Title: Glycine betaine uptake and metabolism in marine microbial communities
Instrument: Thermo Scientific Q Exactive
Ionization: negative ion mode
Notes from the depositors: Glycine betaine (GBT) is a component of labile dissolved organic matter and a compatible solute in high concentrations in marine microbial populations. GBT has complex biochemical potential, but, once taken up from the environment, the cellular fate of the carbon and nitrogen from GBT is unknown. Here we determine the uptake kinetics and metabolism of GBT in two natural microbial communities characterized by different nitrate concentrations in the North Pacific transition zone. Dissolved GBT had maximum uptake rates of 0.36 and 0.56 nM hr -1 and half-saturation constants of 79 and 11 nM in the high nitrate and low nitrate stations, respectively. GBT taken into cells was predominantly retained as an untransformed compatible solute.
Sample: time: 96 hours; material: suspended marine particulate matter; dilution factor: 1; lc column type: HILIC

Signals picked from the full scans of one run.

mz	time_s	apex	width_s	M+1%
164.034	299	2.0e5	62	-
60.974	299	1.9e5	10	-
123.055	300	3.9e5	11	-
163.062	300	3.4e5	7	-
99.019	300	3.4e5	5	-
186.078	300	3.1e5	9	-
171.067	300	2.7e5	9	-
124.051	300	2.7e5	10	-
94.000	300	2.1e5	16	-
61.009	300	1.9e5	28	-
145.051	301	8.4e5	7	-
91.029	301	7.4e5	7	-
92.024	301	7.3e5	7	-
65.013	301	6.0e5	5	-
136.051	301	5.3e5	6	-
111.055	301	5.1e5	4	-
120.056	301	5.0e5	8	-
148.051	301	5.0e5	5	-
121.051	301	4.3e5	7	-
138.066	301	3.7e5	4	-
133.051	301	3.6e5	13	-
150.066	301	3.6e5	7	-
68.013	301	3.5e5	5	-
82.029	301	3.4e5	7	-
159.067	301	3.0e5	7	-
110.035	301	2.9e5	8	-
81.045	301	2.8e5	14	-
180.089	301	2.6e5	19	-
239.140	301	1.8e5	42	-
61.027	302	2.9e5	13	-
165.019	304	3.2e5	40	-
227.983	304	2.2e5	7	-
123.901	304	1.8e5	72	-
129.055	305	1.2e5	7	-
227.201	306	1.5e5	23	-
281.249	306	1.4e5	9	-
96.975	309	3.6e5	28	-
95.979	309	2.4e5	58	-
261.096	311	3.7e5	24	-
210.059	311	1.6e5	33	-
92.049	311	1.3e5	19	-
60.870	312	6.7e5	7	-
61.027	312	3.4e5	17	-
215.074	312	1.9e5	82	-
79.956	313	3.5e5	30	-
68.013	313	3.2e5	11	-
227.980	313	2.5e5	57	-
114.019	313	2.5e5	8	-
179.958	313	1.3e5	7	-
212.951	314	3.1e5	16	-
112.984	314	1.2e5	8	-
149.076	314	1.1e5	7	-
61.017	315	6.8e5	8	-
60.947	316	4.7e5	33	-
562.874	316	1.5e5	16	-
311.169	316	1.4e5	18	-
239.140	318	1.8e5	27	-
105.935	319	9.6e4	5	-
227.983	320	2.2e5	8	-
157.011	320	1.3e5	6	-
94.029	321	3.2e5	22	-
112.984	321	1.4e5	10	-
117.018	321	1.2e5	11	-
111.055	322	4.2e5	10	-
171.067	322	2.1e5	6	-
157.051	322	1.9e5	6	-
118.040	322	1.7e5	11	-
102.055	322	1.3e5	31	-
154.087	323	1.2e5	15	-
60.979	325	2.9e5	34	-
61.027	327	3.3e5	14	-
214.080	327	2.1e5	32	-
61.009	328	1.5e5	19	-
145.051	329	8.9e5	5	-
91.029	329	8.7e5	6	-
92.024	329	8.4e5	5	-
120.056	329	7.1e5	5	-
121.051	329	5.9e5	5	-
163.062	329	5.8e5	5	-
136.051	329	5.6e5	5	-
133.051	329	5.3e5	7	-
148.051	329	5.3e5	9	-
68.013	329	4.6e5	14	-
131.035	329	4.4e5	7	-
123.055	329	4.3e5	12	-
147.067	329	4.2e5	7	-
134.035	329	4.1e5	5	-
81.045	329	4.0e5	6	-
150.066	329	3.9e5	12	-
105.045	329	3.8e5	14	-
61.005	329	3.6e5	17	-
130.040	329	3.4e5	16	-
122.035	329	2.2e5	11	-
61.001	330	6.7e5	5	-
213.073	330	1.5e5	8	-
114.935	331	7.0e5	6	-
135.043	331	1.2e5	19	-
90.970	331	1.0e5	16	-
137.044	331	2.9e5	18	-
232.029	333	1.7e5	17	-
199.036	334	1.4e5	15	-
154.086	334	1.0e5	15	-
61.001	335	6.4e5	5	-
61.036	335	3.5e5	74	-
60.978	336	2.3e5	8	-
61.027	337	3.3e5	27	-
188.939	337	9.7e4	11	-
114.935	338	8.1e5	24	-
92.049	338	1.4e5	10	-
60.869	339	4.9e5	16	-
74.993	339	1.6e5	11	-
88.003	339	9.6e4	13	-
228.932	340	1.3e5	10	-
129.055	341	1.0e5	9	-
115.039	342	1.4e5	11	-
60.957	342	3.6e5	25	-
137.940	342	1.3e5	26	-
146.965	342	1.0e5	11	-
120.056	346	8.2e5	5	-
145.051	346	5.6e5	20	-
61.002	346	5.5e5	8	-
130.040	346	5.2e5	7	-
159.067	346	5.0e5	8	-
105.045	346	4.5e5	6	-
148.051	346	4.4e5	6	-
121.051	346	4.4e5	5	-
123.055	346	3.5e5	6	-
157.051	346	3.4e5	13	-
147.067	346	3.1e5	6	-
150.066	346	2.6e5	11	-
95.024	346	2.0e5	29	-
90.970	350	1.5e5	9	-
99.019	352	2.6e5	13	-
163.061	352	2.0e5	12	-
175.062	352	1.3e5	6	-
239.113	352	9.6e4	10	-
172.007	353	1.9e5	24	-
115.039	353	1.6e5	17	-
60.973	354	1.3e5	5	-
157.011	354	1.3e5	7	-
116.933	355	4.4e5	122	-
135.065	355	3.0e5	17	-
60.957	355	2.6e5	9	-
74.023	355	1.4e5	8	-
137.940	357	1.2e5	5	-
243.062	358	1.6e5	15	-
239.140	358	1.4e5	35	-
114.935	360	6.6e5	4	-
84.008	360	2.6e5	81	-
228.932	360	1.8e5	40	-
61.114	361	9.0e5	6	-
60.870	361	8.7e5	14	-
336.328	361	1.2e5	13	-
60.967	362	6.7e5	5	-
293.176	362	3.4e5	112	-
122.966	362	1.9e5	35	-
311.169	362	1.6e5	28	-
87.008	362	1.4e5	17	-
76.969	363	3.2e5	134	-
111.019	363	2.4e5	28	-
210.059	364	1.9e5	71	-
227.977	365	2.0e5	22	-
115.075	365	6.0e5	141	-
227.201	365	1.4e5	19	-
80.011	367	1.8e5	66	-
162.959	367	1.7e5	42	-
213.073	367	1.7e5	6	-
74.993	367	1.4e5	13	-
137.939	368	1.4e5	7	-
112.998	369	1.2e5	5	-
112.985	370	1.3e5	12	-
208.061	370	7.5e4	6	-
61.027	371	3.5e5	20	-
68.013	371	1.8e5	6	-
90.970	371	1.5e5	15	-
172.957	372	1.2e5	6	-
61.017	373	4.7e5	14	-
227.980	373	2.0e5	12	-
216.025	373	9.6e4	14	-
281.998	374	9.6e4	8	-
311.169	375	1.7e5	51	-
132.056	376	8.7e5	5	-
145.051	376	7.7e5	5	-
163.062	376	4.1e5	12	-
148.051	376	3.6e5	16	-
135.066	376	1.5e5	9	-
63.999	377	1.4e5	5	-
92.024	378	4.6e5	12	-
68.013	378	4.2e5	14	-
105.045	378	3.8e5	9	-
134.035	378	3.6e5	19	-
111.055	378	2.8e5	22	-
91.029	382	8.3e5	4	-
82.040	382	8.3e5	6	-
82.029	382	4.8e5	13	-
121.051	382	4.5e5	12	-
150.066	382	4.1e5	13	-
171.067	382	3.4e5	11	-
99.019	382	3.1e5	15	-
110.035	382	2.8e5	11	-
